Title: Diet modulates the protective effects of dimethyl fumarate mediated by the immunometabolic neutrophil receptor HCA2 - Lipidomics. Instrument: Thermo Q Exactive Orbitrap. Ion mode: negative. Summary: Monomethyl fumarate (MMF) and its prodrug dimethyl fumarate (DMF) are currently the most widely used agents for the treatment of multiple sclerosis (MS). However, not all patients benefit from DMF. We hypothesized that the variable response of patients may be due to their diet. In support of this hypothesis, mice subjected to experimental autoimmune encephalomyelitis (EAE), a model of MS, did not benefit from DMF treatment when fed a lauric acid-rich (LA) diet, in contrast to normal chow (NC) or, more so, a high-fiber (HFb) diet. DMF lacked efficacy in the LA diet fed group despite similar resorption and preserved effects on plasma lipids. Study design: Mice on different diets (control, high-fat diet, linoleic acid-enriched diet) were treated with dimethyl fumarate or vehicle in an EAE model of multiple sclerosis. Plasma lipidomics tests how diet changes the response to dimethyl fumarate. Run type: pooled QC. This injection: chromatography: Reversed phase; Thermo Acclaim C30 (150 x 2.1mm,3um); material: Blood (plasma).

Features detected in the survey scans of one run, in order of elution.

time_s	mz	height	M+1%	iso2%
12	483.7972	1.1e5	-	-
12	469.7815	1.1e5	-	-
12	352.8539	4.9e4	-	-
12	497.8131	4.8e4	-	-
12	413.7917	4.7e4	-	-
12	500.7851	4.4e4	-	-
12	366.8694	4.3e4	-	-
12	465.7874	3.6e4	-	-
12	479.8033	3.2e4	-	-
12	670.7318	3.2e4	-	-
22	483.7980	4.7e4	-	-
22	469.7821	4.3e4	-	-
30	483.7980	5.4e4	-	-
33	469.7822	5.5e4	-	-
46	483.7978	4.0e4	-	-
46	469.7815	3.4e4	-	-
73	578.8663	3.4e5	-	-
75	618.7645	3.7e5	-	-
75	584.8120	3.2e5	-	-
75	626.7968	2.9e5	-	-
75	502.8478	2.9e5	-	-
75	586.8095	2.6e5	-	-
75	1475.7937	2.3e5	98	-
75	526.8534	2.2e5	-	-
75	686.7525	2.1e5	-	-
77	1608.8731	2.4e5	-	-
77	333.0065	1.9e5	-	-
80	319.0668	2.2e5	-	-
80	1431.7683	2.0e5	-	-
85	283.0244	3.7e5	-	-
85	512.2679	3.6e5	-	-
85	333.0225	3.0e5	-	-
85	292.0799	2.1e5	-	-
88	674.0320	2.9e5	-	-
88	496.2730	2.5e5	-	-
90	995.1290	3.9e5	-	-
90	957.1780	3.6e5	-	-
90	1001.1444	3.3e5	-	-
90	1023.1259	3.3e5	-	-
90	725.0222	3.1e5	-	-
90	348.9982	3.0e5	-	-
93	1271.2501	2.8e5	-	-
93	941.2097	2.7e5	-	-
93	935.1967	2.7e5	-	-
93	1315.2137	2.6e5	-	-
93	1353.1653	1.7e5	-	-
93	298.0090	1.4e5	-	-
95	703.0382	3.2e5	-	-
95	1017.1117	2.8e5	-	-
95	636.0857	2.3e5	-	-
95	1039.0963	2.1e5	-	-
95	950.1598	2.0e5	-	-
98	367.0196	3.2e5	-	-
98	309.0400	2.2e5	-	-
98	1054.0564	1.9e5	-	-
98	256.0147	1.7e5	-	-
98	346.0549	1.7e5	-	-
98	1038.0867	1.6e5	-	-
98	353.0094	1.3e5	-	-
98	1302.1846	1.2e5	-	-
100	988.1090	2.3e5	-	-
100	1331.1852	1.7e5	-	-
100	309.1701	1.6e5	-	-
101	395.2430	2.7e5	-	-
101	972.1401	2.2e5	-	-
101	1324.1666	1.5e5	-	-
101	718.0027	1.4e5	54	-
101	1025.0533	1.4e5	86	-
103	994.1216	2.7e5	-	-
103	1010.0913	2.7e5	-	-
103	293.1751	2.2e5	-	-
103	1032.0727	2.2e5	-	-
103	1093.0149	7.4e4	-	-
104	1048.0430	1.5e5	-	-
104	1076.0378	1.4e5	-	-
104	343.9726	1.3e5	-	-
104	1368.1318	8.5e4	-	-
106	1063.0063	9.6e4	-	-
106	420.2176	6.5e4	-	-
106	964.1950	3.9e4	-	-
107	424.2465	1.4e5	-	-
107	478.1978	9.5e4	-	-
107	349.2374	5.3e4	-	-
107	622.1253	5.0e4	-	-
108	702.0311	1.8e5	-	-
108	996.1335	1.2e5	-	-
108	313.2378	1.1e5	-	-
108	1003.0730	1.1e5	-	-
108	683.0588	1.1e5	-	-
108	740.9903	7.5e4	-	-
108	329.0381	6.6e4	-	-
108	660.0735	5.9e4	-	-
110	408.2829	6.1e4	-	-
111	368.9842	8.0e4	-	-
111	739.9863	5.7e4	-	-
113	688.9969	1.7e5	35	-
113	1069.0172	9.9e4	-	-
113	1084.9875	9.4e4	-	-
113	299.9958	5.3e4	-	-
113	1347.1518	4.9e4	-	-
